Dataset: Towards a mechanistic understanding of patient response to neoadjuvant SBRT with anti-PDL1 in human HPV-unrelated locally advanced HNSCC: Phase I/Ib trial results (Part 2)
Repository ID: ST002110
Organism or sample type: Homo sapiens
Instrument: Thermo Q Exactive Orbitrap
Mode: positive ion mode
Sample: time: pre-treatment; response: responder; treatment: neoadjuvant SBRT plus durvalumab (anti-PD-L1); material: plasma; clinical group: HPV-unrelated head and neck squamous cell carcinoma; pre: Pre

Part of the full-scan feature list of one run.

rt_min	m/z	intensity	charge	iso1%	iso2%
0.17	115.039	2.5e4	-	-	-
0.17	135.080	2.0e4	-	-	-
0.18	182.947	2.6e4	-	-	-
0.18	157.122	2.0e4	-	-	-
0.19	85.028	2.3e4	-	-	-
0.19	293.884	2.2e4	-	-	-
0.19	135.117	2.5e4	-	-	-
0.19	342.014	2.2e4	-	-	-
0.20	109.515	8.2e4	-	-	-
0.20	99.014	7.0e4	-	-	-
0.20	173.081	3.3e4	-	-	-
0.20	332.916	2.6e4	-	-	-
0.20	195.138	2.2e4	-	-	-
0.20	311.895	2.0e4	-	-	-
0.21	151.937	2.6e4	-	-	-
0.21	174.112	2.6e4	-	-	-
0.21	75.935	2.5e4	-	-	-
0.21	173.117	2.4e4	-	-	-
0.22	108.517	2.1e5	-	-	-
0.22	99.014	6.1e4	-	-	-
0.22	211.044	2.1e4	-	-	-
0.22	137.096	2.4e4	-	-	-
0.23	325.220	3.6e4	-	-	-
0.23	153.948	3.4e4	-	-	-
0.23	86.084	3.0e4	-	-	-
0.23	183.138	2.7e4	-	-	-
0.23	208.039	2.7e4	-	-	-
0.23	133.927	2.5e4	-	-	-
0.23	110.060	2.5e4	-	-	-
0.23	123.117	2.4e4	-	-	-
0.23	156.102	2.4e4	-	-	-
0.23	153.938	2.3e4	-	-	-
0.23	212.944	2.0e4	-	-	-
0.24	125.529	3.7e4	-	-	-
0.24	166.943	3.0e4	-	-	-
0.24	135.102	2.9e4	-	-	-
0.24	193.999	2.2e4	-	-	-
0.24	110.522	7.7e4	-	-	-
0.24	124.097	2.9e4	-	-	-
0.24	321.884	2.7e4	-	-	-
0.24	215.010	2.3e4	-	-	-
0.25	85.028	2.5e4	-	-	-
0.25	183.033	2.3e4	-	-	-
0.25	94.545	2.2e4	-	-	-
0.25	101.011	3.8e4	-	-	-
0.25	363.035	2.5e4	-	-	-
0.27	180.950	3.6e4	-	-	-
0.27	138.055	2.6e4	-	-	-
0.27	161.128	2.4e4	-	-	-
0.27	126.055	2.3e4	-	-	-
0.27	172.985	2.3e4	-	-	-
0.27	285.909	2.1e4	-	-	-
0.27	195.138	2.0e4	-	-	-
0.27	122.547	9.0e4	-	-	-
0.27	330.915	2.1e4	-	-	-
0.28	185.153	2.7e4	-	-	-
0.28	181.993	2.6e4	-	-	-
0.28	146.961	2.3e4	-	-	-
0.28	151.075	2.3e4	-	-	-
0.28	117.965	2.1e4	-	-	-
0.28	162.002	2.0e4	-	-	-
0.29	102.536	2.9e4	-	-	-
0.30	99.014	6.0e4	-	-	-
0.30	95.044	3.2e4	-	-	-
0.30	235.169	3.0e4	-	-	-
0.30	269.902	2.8e4	-	-	-
0.30	159.006	2.4e4	-	-	-
0.30	122.096	2.2e4	-	-	-
0.30	233.138	2.1e4	-	-	-
0.30	321.885	2.1e4	-	-	-
0.30	208.039	3.1e4	-	-	-
0.30	168.123	2.5e4	-	-	-
0.30	165.091	2.5e4	-	-	-
0.30	332.916	2.4e4	-	-	-
0.30	135.080	2.2e4	-	-	-
0.31	97.065	2.3e4	-	-	-
0.32	70.492	3.1e4	-	-	-
0.32	157.097	2.3e4	-	-	-
0.33	225.075	2.9e4	-	-	-
0.33	152.036	2.6e4	-	-	-
0.33	146.961	2.6e4	-	-	-
0.33	363.035	2.2e4	-	-	-
0.33	241.216	2.2e4	-	-	-
0.34	99.092	2.7e4	-	-	-
0.34	126.956	2.4e4	-	-	-
0.34	113.107	2.4e4	-	-	-
0.34	285.909	2.3e4	-	-	-
0.34	162.002	2.3e4	-	-	-
0.34	116.082	1.9e4	-	-	-
0.35	174.112	2.6e4	-	-	-
0.35	132.035	5.2e4	-	-	-
0.35	213.023	2.7e4	-	-	-
0.35	330.915	2.6e4	-	-	-
0.35	180.950	2.3e4	-	-	-
0.35	193.999	2.3e4	-	-	-
0.35	213.185	2.2e4	-	-	-
0.35	161.003	2.2e4	-	-	-
0.35	137.079	2.0e4	-	-	-
0.37	198.978	2.5e4	-	-	-
0.37	209.028	2.4e4	-	-	-
0.37	212.944	2.3e4	-	-	-
0.37	155.933	2.1e4	-	-	-
0.37	223.096	2.0e4	-	-	-
0.38	156.997	2.6e4	-	-	-
0.38	88.023	2.9e4	-	-	-
0.38	156.102	2.2e4	-	-	-
0.38	215.010	2.1e4	-	-	-
0.39	190.050	2.9e4	-	-	-
0.39	121.966	2.7e4	-	-	-
0.39	195.962	2.2e4	-	-	-
0.40	129.052	3.6e4	-	-	-
0.40	236.956	3.1e4	-	-	-
0.40	127.112	2.6e4	-	-	-
0.40	102.536	2.6e4	-	-	-
0.40	159.006	2.4e4	-	-	-
0.40	110.522	8.4e4	-	-	-
0.40	369.351	2.9e4	-	-	-
0.40	123.080	2.5e4	-	-	-
0.40	91.050	2.1e4	-	-	-
0.41	99.014	6.2e4	-	-	-
0.41	153.938	2.3e4	-	-	-
0.41	171.138	3.0e4	-	-	-
0.41	146.081	2.6e4	-	-	-
0.41	233.138	2.3e4	-	-	-
0.42	112.076	2.4e4	-	-	-
0.43	306.916	2.1e4	-	-	-
0.43	134.081	2.5e4	-	-	-
0.43	170.949	2.2e4	-	-	-
0.44	96.515	2.8e4	-	-	-
0.44	137.096	2.4e4	-	-	-
0.44	165.091	2.2e4	-	-	-
0.45	70.492	2.9e4	-	-	-
0.45	157.122	2.8e4	-	-	-
0.45	173.117	2.8e4	-	-	-
0.45	225.075	2.6e4	-	-	-
0.45	110.060	2.3e4	-	-	-
0.45	99.014	5.3e4	-	-	-
0.45	125.060	2.7e4	-	-	-
0.45	326.936	2.4e4	-	-	-
0.45	241.216	2.3e4	-	-	-
0.45	161.128	2.3e4	-	-	-
0.46	208.028	2.1e4	-	-	-
0.46	153.127	3.6e4	-	-	-
0.46	285.909	2.0e4	-	-	-
0.46	159.102	1.8e4	-	-	-
0.47	223.096	2.3e4	-	-	-
0.47	115.039	2.2e4	-	-	-
0.49	101.012	3.6e4	-	-	-
0.49	204.967	3.1e4	-	-	-
0.49	177.956	2.7e4	-	-	-
0.49	311.895	2.2e4	-	-	-
0.49	140.983	8.7e4	-	-	-
0.49	138.480	3.2e4	-	-	-
0.49	102.066	2.9e4	-	-	-
0.49	292.887	2.8e4	-	-	-
0.49	151.075	2.8e4	-	-	-
0.49	159.084	2.7e4	-	-	-
0.49	181.993	2.6e4	-	-	-
0.49	146.961	2.6e4	-	-	-
0.49	137.079	2.4e4	-	-	-
0.49	166.004	2.3e4	-	-	-
0.49	99.092	2.1e4	-	-	-
0.50	232.154	2.9e4	-	-	-
0.50	114.066	2.3e4	-	-	-
0.51	296.863	2.2e4	-	-	-
0.51	69.070	2.1e4	-	-	-
0.51	170.949	1.8e4	-	-	-
0.51	94.065	2.4e4	-	-	-
0.51	85.028	2.3e4	-	-	-
0.52	173.081	2.8e4	-	-	-
0.52	166.943	2.7e4	-	-	-
0.53	126.955	2.4e4	-	-	-
0.53	161.003	2.2e4	-	-	-
0.53	75.935	2.2e4	-	-	-
0.53	227.200	2.3e4	-	-	-
0.54	123.117	2.7e4	-	-	-
0.54	124.097	2.3e4	-	-	-
0.54	91.050	2.2e4	-	-	-
0.54	285.909	2.1e4	-	-	-
0.55	129.054	2.4e4	-	-	-
0.56	153.948	3.9e5	-	-	-
0.56	167.963	3.5e5	-	-	-
0.56	180.950	2.7e5	-	-	-
0.56	182.947	2.4e5	-	-	-
0.56	169.960	2.0e5	-	-	-
0.56	171.959	1.5e5	-	-	-
0.56	139.924	1.2e5	-	-	-
0.56	121.958	1.2e5	-	-	-
0.57	162.984	1.1e5	-	-	-
0.57	105.963	1.0e5	-	-	-
0.57	109.022	9.5e4	-	-	-
0.57	74.032	4.3e5	-	-	-
0.57	271.916	3.9e5	-	-	-
0.57	89.507	3.8e5	-	-	-
0.57	299.970	3.6e5	-	-	-
0.57	279.910	3.4e5	-	-	-
0.57	186.018	2.5e5	-	-	-
0.57	263.925	2.4e5	-	-	-
0.57	273.916	2.3e5	-	-	-
0.57	136.062	2.2e5	-	-	-
0.57	158.981	2.0e5	-	-	-
0.57	312.942	1.9e5	-	-	-
0.57	198.010	1.7e5	-	-	-
0.57	281.907	1.6e5	-	-	-
0.57	108.067	1.5e5	-	-	-
0.57	340.997	1.5e5	-	-	-
0.57	133.968	1.3e5	-	-	-
0.57	297.955	1.2e5	-	-	-
0.57	204.888	1.1e5	-	-	-
0.57	283.906	1.0e5	-	-	-
0.57	276.954	9.9e4	-	-	-
0.57	225.029	9.1e4	-	-	-
0.58	274.914	4.4e5	-	-	-
0.58	146.030	4.4e5	-	-	-
0.58	410.950	2.8e5	-	-	-
0.58	259.974	2.7e5	-	-	-
0.58	165.051	2.7e5	-	-	-
0.58	370.925	2.3e5	-	-	-
0.58	143.048	2.3e5	-	-	-
0.58	272.961	2.2e5	-	-	-
0.58	129.022	2.2e5	-	-	-
0.58	84.011	2.1e5	-	-	-
0.58	442.877	2.0e5	-	-	-
0.58	314.943	1.9e5	-	-	-
0.58	359.894	1.7e5	-	-	-
0.58	138.511	1.7e5	-	-	-
0.58	155.013	1.5e5	-	-	-
0.58	325.951	1.4e5	-	-	-
0.58	144.992	1.4e5	-	-	-
0.58	263.946	1.2e5	-	-	-
0.58	112.519	1.2e5	-	-	-
0.58	483.904	1.1e5	-	-	-
0.58	249.945	1.0e5	-	-	-
0.58	177.007	1.0e5	-	-	-
0.58	275.912	1.0e5	-	-	-
0.58	459.857	1.0e5	-	-	-
0.58	256.929	8.9e4	-	-	-
0.58	126.536	8.3e4	-	-	-
0.58	394.973	8.3e4	-	-	-
0.58	413.950	7.4e4	-	-	-
0.58	234.961	4.2e5	-	-	-
0.58	166.064	3.1e5	-	-	-
0.58	499.881	2.3e5	-	-	-
0.58	247.948	2.2e5	-	-	-
0.58	142.052	2.1e5	-	-	-
0.58	170.066	1.7e5	-	-	-
0.58	72.028	1.3e5	-	-	-
0.58	588.813	1.2e5	-	-	-
0.58	170.012	1.0e5	-	-	-
0.58	235.952	9.4e4	-	-	-
0.58	86.992	9.3e4	-	-	-
0.58	265.922	8.7e4	-	-	-
0.58	320.950	7.1e4	-	-	-
0.59	182.033	2.7e5	-	-	-
0.59	184.003	2.5e5	-	-	-
0.59	279.924	2.5e5	-	-	-
0.59	346.908	2.5e5	-	-	-
0.59	229.937	2.2e5	-	-	-
0.59	218.984	1.9e5	-	-	-
0.59	283.992	1.8e5	-	-	-
0.59	159.017	1.6e5	-	-	-
0.59	184.030	1.5e5	-	-	-
0.59	292.924	1.5e5	-	-	-
0.59	159.024	1.3e5	-	-	-
0.59	105.021	1.3e5	-	-	-
0.59	174.991	1.3e5	-	-	-
0.59	254.986	1.1e5	-	-	-
0.59	244.946	1.1e5	-	-	-
0.59	170.041	1.0e5	-	-	-
0.59	231.970	9.8e4	-	-	-
0.59	231.934	9.1e4	-	-	-
0.59	325.019	8.6e4	-	-	-
0.59	68.982	6.9e4	-	-	-
0.59	198.939	3.9e5	-	-	-
0.59	95.545	3.6e5	-	-	-
0.59	474.833	3.3e5	-	-	-
0.59	375.873	3.2e5	-	-	-
0.59	353.946	2.9e5	-	-	-
0.59	143.004	2.9e5	-	-	-
0.59	328.897	2.7e5	-	-	-
0.59	84.011	2.6e5	-	-	-
0.59	165.067	2.3e5	-	-	-
0.59	288.938	2.2e5	-	-	-
0.59	84.037	2.2e5	-	-	-
0.59	146.499	2.1e5	-	-	-
0.59	371.921	2.1e5	-	-	-
0.59	251.929	1.7e5	-	-	-
0.59	299.963	1.4e5	-	-	-
0.59	389.894	1.3e5	-	-	-
0.59	222.899	1.2e5	-	-	-
0.59	305.912	1.1e5	-	-	-
0.59	489.853	1.1e5	-	-	-
0.59	127.003	1.1e5	-	-	-
0.59	429.927	1.0e5	-	-	-
0.59	361.892	9.6e4	-	-	-
0.59	165.070	9.5e4	-	-	-
0.59	117.022	9.0e4	-	-	-
0.60	315.941	4.2e5	-	-	-
0.60	168.010	3.9e5	-	-	-
0.60	118.035	3.9e5	-	-	-
0.60	181.028	3.8e5	-	-	-
0.60	91.542	3.8e5	-	-	-
0.60	140.002	3.6e5	-	-	-
0.60	147.516	3.5e5	-	-	-
0.60	362.885	3.5e5	-	-	-
0.60	186.043	3.0e5	-	-	-
0.60	426.928	3.0e5	-	-	-
0.60	74.033	2.8e5	-	-	-
0.60	515.859	2.6e5	-	-	-
0.60	134.991	2.2e5	-	-	-
0.60	105.003	2.2e5	-	-	-
0.60	260.924	2.0e5	-	-	-
0.60	211.478	1.8e5	-	-	-
0.60	247.912	1.8e5	-	-	-
0.60	190.965	1.7e5	-	-	-
0.60	126.983	1.6e5	-	-	-
0.60	80.016	1.6e5	-	-	-
0.60	341.436	1.5e5	-	-	-
0.60	244.085	1.5e5	-	-	-
0.60	158.012	1.4e5	-	-	-
0.60	203.059	1.4e5	-	-	-
0.60	218.910	1.4e5	-	-	-
0.60	115.028	1.3e5	-	-	-
0.60	136.008	1.2e5	-	-	-
0.60	145.017	1.2e5	-	-	-
0.60	88.525	1.1e5	-	-	-
0.60	243.959	1.1e5	-	-	-
0.60	604.791	1.1e5	-	-	-
0.60	377.913	1.0e5	-	-	-
0.60	101.053	9.1e4	-	-	-
0.60	98.523	6.6e4	-	-	-
0.61	213.018	4.0e5	-	-	-
0.61	180.044	3.5e5	-	-	-
0.61	81.014	3.4e5	-	-	-
0.61	72.009	3.2e5	-	-	-
0.61	111.549	2.3e5	-	-	-
0.61	155.505	2.3e5	-	-	-
0.61	300.963	2.2e5	-	-	-
0.61	101.528	2.2e5	-	-	-
0.61	320.922	2.1e5	-	-	-
0.61	113.035	2.1e5	-	-	-
0.61	157.028	2.0e5	-	-	-
0.61	115.086	1.9e5	-	-	-
0.61	231.065	1.8e5	-	-	-
0.61	80.988	1.5e5	-	-	-
0.61	333.447	1.4e5	-	-	-
0.61	175.002	1.2e5	-	-	-
0.61	71.011	1.1e5	-	-	-
0.61	74.975	1.0e5	-	-	-
0.61	106.963	9.6e4	-	-	-
0.61	82.019	4.3e5	-	-	-
0.61	109.042	4.0e5	-	-	-
0.61	396.885	3.2e5	-	-	-
0.61	300.915	3.2e5	-	-	-
0.61	453.888	3.0e5	-	-	-
0.61	143.011	2.5e5	-	-	-
0.61	284.937	2.4e5	-	-	-
0.61	111.537	1.9e5	-	-	-
0.61	93.015	1.9e5	-	-	-
0.61	391.918	1.8e5	-	-	-
0.61	104.532	1.7e5	-	-	-
0.61	103.532	1.2e5	-	-	-
0.61	92.024	1.1e5	-	-	-
0.61	129.102	9.7e4	-	-	-
0.61	223.929	8.8e4	-	-	-
0.62	278.892	4.4e5	-	-	-
0.62	538.876	4.3e5	-	-	-
0.62	606.863	3.5e5	-	-	-
0.62	684.811	3.5e5	-	-	-
0.62	203.223	3.2e5	-	-	-
0.62	674.851	2.9e5	-	-	-
0.62	173.078	2.7e5	-	-	-
0.62	742.838	2.4e5	-	-	-
0.62	106.029	2.3e5	-	-	-
0.62	177.996	2.0e5	-	-	-
0.62	206.954	1.8e5	-	-	-
0.62	129.052	1.7e5	-	-	-
0.62	182.902	1.5e5	-	-	-
0.62	93.024	1.5e5	-	-	-
0.62	321.034	1.3e5	-	-	-
0.62	618.830	1.1e5	-	-	-
0.62	72.081	9.4e4	-	-	-
0.62	261.961	4.4e5	-	-	-
0.62	130.492	3.9e5	-	-	-
0.62	612.880	3.4e5	-	-	-
0.62	146.165	3.2e5	-	-	-
0.62	680.868	3.1e5	-	-	-
0.62	894.790	2.9e5	-	-	-
0.62	730.839	2.8e5	-	-	-
0.62	292.914	2.8e5	-	-	-
0.62	224.927	2.2e5	-	-	-
0.62	372.883	1.7e5	-	-	-
0.62	576.844	1.3e5	-	-	-
0.62	154.907	1.3e5	-	-	-
0.63	968.795	3.8e5	-	-	-
0.63	304.895	3.5e5	-	-	-
0.63	597.872	3.2e5	-	-	-
0.63	563.880	2.5e5	-	-	-
0.63	440.869	2.5e5	-	-	-
0.63	139.497	2.2e5	-	-	-
